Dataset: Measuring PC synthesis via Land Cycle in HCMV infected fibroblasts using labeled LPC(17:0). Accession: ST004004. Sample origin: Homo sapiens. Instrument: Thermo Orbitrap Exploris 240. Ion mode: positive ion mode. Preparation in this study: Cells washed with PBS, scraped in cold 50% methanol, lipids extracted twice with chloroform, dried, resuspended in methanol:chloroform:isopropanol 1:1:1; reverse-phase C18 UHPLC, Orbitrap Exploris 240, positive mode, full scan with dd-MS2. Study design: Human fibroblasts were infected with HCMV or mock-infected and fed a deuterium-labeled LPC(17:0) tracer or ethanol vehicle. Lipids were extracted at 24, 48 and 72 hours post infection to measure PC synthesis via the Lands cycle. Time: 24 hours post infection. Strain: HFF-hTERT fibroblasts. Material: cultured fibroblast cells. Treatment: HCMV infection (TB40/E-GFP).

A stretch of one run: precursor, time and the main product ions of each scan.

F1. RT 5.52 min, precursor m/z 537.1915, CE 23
++++ (>50%): 269.100 | +++ (20-50%): 537.193 | ++ (5-20%): 104.107, 268.091, 519.181 | + (<5%): 98.914, 105.901, 125.912, 131.004, 302.685, 348.038

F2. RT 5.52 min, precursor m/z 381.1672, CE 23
++++ (>50%): 381.167 | + (<5%): 62.975, 236.298, 355.018

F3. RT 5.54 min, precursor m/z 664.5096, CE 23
++++ (>50%): 184.073 | +++ (20-50%): 664.507 | ++ (5-20%): 198.768, 224.198, 320.687, 374.407, 387.189, 441.039, 557.081, 600.538, 608.393, 615.836

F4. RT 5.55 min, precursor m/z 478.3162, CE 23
++++ (>50%): 54.905, 63.029, 98.049, 127.894, 130.158, 144.890, 228.960, 254.855, 300.163

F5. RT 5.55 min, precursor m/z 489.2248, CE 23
++++ (>50%): 489.226 | ++ (5-20%): 377.190 | + (<5%): 63.029, 80.948, 88.978, 135.162, 171.013, 202.089, 418.999, 433.252

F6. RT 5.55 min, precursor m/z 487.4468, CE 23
++++ (>50%): 158.102, 173.978, 190.807, 267.291, 309.992, 469.182

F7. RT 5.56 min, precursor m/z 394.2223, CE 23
++++ (>50%): 228.965 | +++ (20-50%): 110.147, 348.892

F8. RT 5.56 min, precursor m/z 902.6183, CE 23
++++ (>50%): 115.075 | ++ (5-20%): 183.174, 228.966, 229.144, 297.243 | + (<5%): 97.065, 184.074, 202.089, 330.210, 343.213, 411.312, 695.047

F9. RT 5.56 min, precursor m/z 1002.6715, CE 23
++++ (>50%): 115.075 | +++ (20-50%): 183.175, 229.143 | ++ (5-20%): 215.127, 228.964, 297.242, 343.211 | + (<5%): 195.208, 237.934, 496.161

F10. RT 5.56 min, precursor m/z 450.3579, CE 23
++++ (>50%): 69.928, 71.962, 130.961, 163.020, 203.071, 295.336, 297.357, 320.085, 340.006

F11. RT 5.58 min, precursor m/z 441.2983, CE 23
++++ (>50%): 441.298 | ++ (5-20%): 50.049, 188.798, 224.787, 228.970, 249.202

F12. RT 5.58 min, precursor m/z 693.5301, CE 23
++++ (>50%): 184.073 | +++ (20-50%): 173.154 | ++ (5-20%): 159.841, 202.008, 228.963, 231.196, 233.175, 314.855, 624.393, 625.427

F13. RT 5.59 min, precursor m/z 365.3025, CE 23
++++ (>50%): 365.302

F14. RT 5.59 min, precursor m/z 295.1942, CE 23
++++ (>50%): 295.194 | + (<5%): 61.898, 120.929, 192.040, 254.054

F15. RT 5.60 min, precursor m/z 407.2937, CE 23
++++ (>50%): 407.294 | + (<5%): 407.162

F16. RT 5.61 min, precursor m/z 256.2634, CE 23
++++ (>50%): 256.263

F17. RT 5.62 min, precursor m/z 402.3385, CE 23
++++ (>50%): 402.342 | +++ (20-50%): 256.110, 306.116 | ++ (5-20%): 63.965

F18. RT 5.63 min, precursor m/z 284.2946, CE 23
++++ (>50%): 284.294

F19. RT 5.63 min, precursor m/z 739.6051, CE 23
++++ (>50%): 79.879, 103.127, 119.163, 245.252, 256.151, 292.739, 391.855, 454.327, 458.247

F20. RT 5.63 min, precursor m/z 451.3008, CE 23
++++ (>50%): 451.301 | + (<5%): 93.895, 124.097, 148.079, 231.870, 235.953, 254.882, 270.799, 312.229, 349.069, 410.458

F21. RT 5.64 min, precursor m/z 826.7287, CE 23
++++ (>50%): 102.128 | ++ (5-20%): 184.074 | + (<5%): 103.131, 216.889, 316.952, 429.278, 496.943, 768.572, 795.238

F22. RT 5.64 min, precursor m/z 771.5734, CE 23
++++ (>50%): 771.582 | +++ (20-50%): 429.275 | ++ (5-20%): 93.897, 115.076, 281.032, 328.283, 345.938, 388.040

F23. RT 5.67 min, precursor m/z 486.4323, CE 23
++++ (>50%): 68.887, 99.034, 114.030, 161.805, 218.999, 468.183

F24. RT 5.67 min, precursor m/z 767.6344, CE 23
++++ (>50%): 184.073 | +++ (20-50%): 139.177, 331.000, 454.257

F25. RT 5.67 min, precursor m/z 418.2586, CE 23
++++ (>50%): 61.926, 95.116, 177.915, 225.973, 306.265

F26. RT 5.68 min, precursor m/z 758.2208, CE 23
++++ (>50%): 299.062, 429.089, 503.107 | +++ (20-50%): 184.073, 281.051, 355.070, 359.028, 415.037 | ++ (5-20%): 149.045, 167.056, 221.085, 225.043, 239.095, 341.019

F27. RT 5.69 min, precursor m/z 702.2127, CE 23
++++ (>50%): 184.073, 355.070 | +++ (20-50%): 87.928, 88.030, 120.014, 203.082, 228.969, 506.896, 540.135

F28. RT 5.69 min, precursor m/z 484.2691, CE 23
++++ (>50%): 484.275 | ++ (5-20%): 65.924, 88.978, 176.026, 208.885, 246.888, 428.287

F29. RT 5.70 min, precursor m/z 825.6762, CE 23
++++ (>50%): 117.091, 175.133, 233.176 | +++ (20-50%): 156.958, 166.052, 184.074, 228.963, 241.081, 291.216, 355.865, 541.395, 648.796, 656.931, 695.027

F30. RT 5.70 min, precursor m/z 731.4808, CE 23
++++ (>50%): 184.074, 687.920 | +++ (20-50%): 506.198, 512.233
